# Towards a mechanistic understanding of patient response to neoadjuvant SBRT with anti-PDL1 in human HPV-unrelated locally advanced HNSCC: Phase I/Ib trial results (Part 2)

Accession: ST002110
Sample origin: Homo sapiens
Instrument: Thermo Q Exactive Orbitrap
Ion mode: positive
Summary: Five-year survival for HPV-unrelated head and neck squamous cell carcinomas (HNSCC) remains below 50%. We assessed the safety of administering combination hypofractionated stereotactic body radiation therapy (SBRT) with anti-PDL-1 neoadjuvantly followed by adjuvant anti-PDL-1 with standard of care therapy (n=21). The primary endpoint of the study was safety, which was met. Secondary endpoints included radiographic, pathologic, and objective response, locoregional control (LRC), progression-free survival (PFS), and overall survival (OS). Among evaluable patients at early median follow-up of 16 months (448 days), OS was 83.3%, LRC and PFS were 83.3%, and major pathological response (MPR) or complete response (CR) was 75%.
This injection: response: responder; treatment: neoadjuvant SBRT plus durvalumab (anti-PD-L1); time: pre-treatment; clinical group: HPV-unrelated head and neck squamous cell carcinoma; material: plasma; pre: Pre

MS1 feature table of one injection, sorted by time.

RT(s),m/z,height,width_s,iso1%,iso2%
173,91.006,1.7e3,8,-,-
174,824.555,5.5e3,6,-,-
174,798.539,5.3e3,3,-,-
174,822.538,3.3e3,14,-,-
174,582.295,2.9e3,5,-,-
174,809.082,2.7e3,5,-,-
174,558.295,2.0e3,5,-,-
174,643.587,1.7e3,6,-,-
174,98.961,1.6e3,7,-,-
174,93.057,1.5e3,11,-,-
174,816.695,1.4e3,3,-,-
174,282.279,1.8e4,2,-,-
174,732.554,1.6e4,25,-,-
174,216.981,5.1e3,18,-,-
174,512.334,3.9e3,6,-,-
174,228.232,2.6e3,36,-,-
174,865.525,1.8e3,4,-,-
174,87.092,1.7e3,6,-,-
174,504.342,1.7e3,11,-,-
174,171.943,1.6e3,4,-,-
174,718.596,1.6e3,5,-,-
175,76.039,4.6e3,4,-,-
175,862.509,3.3e3,16,-,-
175,305.303,2.6e3,9,-,-
175,727.567,2.6e3,13,-,-
175,114.016,1.1e3,3,-,-
175,743.576,2.6e3,6,-,-
175,79.021,1.9e3,18,-,-
175,226.159,1.4e3,4,-,-
176,111.020,6.1e4,45,4,-
176,494.323,5.5e4,5,25,-
176,105.953,4.1e4,7,-,-
176,102.066,2.5e4,45,-,-
176,516.306,1.2e4,6,32,-
176,772.585,7.5e3,5,-,-
176,752.557,6.4e3,6,54,-
176,766.537,4.3e3,5,-,-
176,745.591,3.2e3,21,-,-
176,219.976,2.9e3,33,-,-
176,360.362,2.6e3,21,-,-
176,140.996,2.3e3,30,-,-
176,155.154,2.0e3,4,-,-
176,240.232,1.9e3,13,-,-
176,147.076,1.9e3,7,-,-
176,285.334,1.8e3,7,-,-
176,819.607,1.5e3,4,-,-
176,125.107,1.3e3,4,-,-
176,114.074,1.2e3,3,-,-
176,790.621,5.5e3,14,-,-
176,866.539,5.1e3,10,-,-
176,508.376,4.8e3,3,-,-
176,730.593,4.6e3,8,-,-
176,797.623,4.4e3,34,-,-
176,839.512,3.3e3,9,-,-
176,820.619,3.0e3,4,-,-
176,839.632,1.5e3,6,-,-
176,70.048,1.2e3,4,-,-
177,135.067,3.3e3,7,-,-
177,120.025,4.2e3,14,-,-
177,438.298,3.3e3,5,-,-
177,354.336,3.1e3,3,-,-
177,584.472,2.9e3,7,-,-
177,195.993,1.9e3,13,-,-
177,144.113,1.9e3,6,-,-
178,175.954,2.1e3,10,-,-
178,209.153,2.0e3,4,-,-
178,140.082,3.2e4,5,-,-
178,179.093,2.1e4,3,-,-
178,149.082,3.0e3,9,-,-
178,367.991,1.3e3,7,-,-
179,155.118,1.9e3,6,-,-
179,105.950,1.1e3,4,-,-
179,521.419,1.8e4,2,29,-
179,84.057,1.2e4,3,-,-
179,561.412,7.3e3,2,-,-
179,496.420,4.6e3,7,-,-
179,539.430,4.0e3,4,-,-
179,163.001,3.6e3,19,-,-
179,208.015,2.9e3,24,-,-
179,205.017,2.2e3,6,-,-
179,172.169,1.6e3,6,-,-
180,408.368,4.0e3,2,-,-
180,84.044,3.9e3,8,-,-
180,837.618,1.8e3,5,-,-
180,135.117,1.6e3,5,-,-
180,133.063,1.5e3,7,-,-
180,98.079,1.4e3,12,-,-
180,592.337,1.2e3,3,-,-
180,183.010,8.0e3,44,-,-
180,570.355,4.3e3,7,-,-
180,797.587,4.2e3,4,-,-
180,132.035,4.1e3,9,-,-
180,730.538,3.5e3,6,-,-
180,482.324,2.6e3,5,-,-
180,140.904,2.5e3,12,-,-
180,106.957,2.3e3,3,-,-
180,231.251,2.2e3,8,-,-
180,794.060,2.1e3,7,-,-
180,256.263,1.6e3,5,-,-
180,112.021,1.6e3,4,-,-
180,216.986,1.4e3,7,-,-
180,188.978,1.3e3,8,-,-
181,113.017,4.5e3,5,-,-
181,452.394,4.1e3,5,-,-
181,79.021,2.4e3,13,-,-
181,364.342,2.4e3,5,-,-
181,326.378,1.8e3,9,-,-
181,793.054,1.6e3,4,-,-
181,364.357,1.5e3,5,-,-
181,91.505,1.4e3,4,-,-
181,754.564,1.2e3,3,-,-
181,157.988,2.0e3,8,-,-
182,469.388,2.4e4,2,35,-
182,796.524,8.1e3,8,-,-
182,226.180,7.3e3,16,-,-
182,491.370,6.4e3,2,-,-
182,244.190,5.9e3,6,-,-
182,866.539,5.8e3,6,-,-
182,513.352,3.5e3,2,-,-
182,457.349,3.4e3,8,-,-
182,781.053,2.8e3,8,-,-
182,706.538,2.8e3,12,-,-
182,229.199,2.2e3,12,-,-
182,810.091,1.7e3,4,-,-
182,438.379,1.6e3,5,-,-
182,841.522,1.5e3,5,-,-
182,261.130,1.4e3,11,-,-
182,81.045,8.0e4,2,5,-
182,140.082,4.3e4,3,-,-
182,71.060,1.1e4,2,-,-
182,98.071,1.0e4,3,-,-
182,200.093,1.7e3,5,-,-
183,158.986,2.6e3,5,-,-
183,175.954,1.2e3,4,-,-
183,524.370,7.0e4,9,27,5
183,546.353,2.3e4,8,31,-
183,701.558,1.7e4,9,58,-
183,84.057,1.3e4,7,-,-
183,123.971,1.3e4,17,-,-
183,96.922,5.7e3,6,-,-
183,138.906,5.3e3,8,-,-
183,723.540,5.0e3,6,-,-
183,540.446,4.1e3,2,-,-
183,203.933,3.1e3,16,-,-
183,807.068,2.7e3,19,-,-
183,130.086,2.7e3,10,-,-
183,767.574,2.7e3,9,-,-
183,550.628,2.6e3,9,-,-
183,148.935,2.5e3,15,-,-
183,140.991,2.4e3,30,-,-
183,106.001,2.4e3,4,-,-
183,216.922,2.2e3,4,-,-
183,192.138,2.0e3,6,-,-
183,751.572,1.9e3,10,-,-
183,604.312,1.7e3,4,-,-
183,666.603,1.7e3,6,-,-
183,171.943,1.6e3,6,-,-
183,198.017,1.3e3,5,-,-
183,90.055,1.2e3,9,-,-
183,754.060,1.2e3,6,-,-
184,103.050,3.9e3,8,-,-
184,334.310,3.6e3,3,-,-
184,445.367,1.5e3,10,-,-
184,80.948,9.7e4,4,-,-
184,140.082,5.3e4,2,-,-
184,121.974,3.8e4,17,-,-
184,82.945,2.8e4,17,-,-
184,99.055,2.8e4,4,-,-
184,163.098,1.7e4,4,-,-
184,98.071,1.5e4,2,-,-
184,179.093,1.3e4,2,-,-
184,136.087,1.0e4,5,-,-
184,110.071,7.5e3,4,-,-
184,152.082,6.0e3,2,-,-
184,120.055,5.4e3,3,-,-
184,100.039,5.0e3,5,-,-
184,140.904,4.0e3,3,-,-
184,179.933,3.6e3,7,-,-
184,162.907,2.5e3,19,-,-
184,172.103,2.1e3,12,-,-
184,86.060,2.1e3,13,-,-
185,104.107,2.3e4,3,-,-
185,79.990,7.7e3,5,-,-
185,122.924,4.3e3,8,-,-
185,112.896,2.9e3,5,-,-
185,103.075,2.7e3,23,-,-
185,196.865,2.5e3,7,-,-
185,181.930,2.5e3,4,-,-
185,468.420,2.3e3,9,-,-
185,98.096,2.0e3,4,-,-
185,425.359,1.6e3,3,-,-
185,115.095,1.5e3,3,-,-
185,184.133,1.5e3,6,-,-
185,413.323,3.3e3,8,-,-
186,226.159,1.8e3,12,-,-
186,121.023,1.6e3,3,-,-
186,369.297,4.5e3,3,-,-
186,129.958,1.7e3,6,-,-
186,182.018,1.5e3,7,-,-
187,352.357,9.8e3,3,-,-
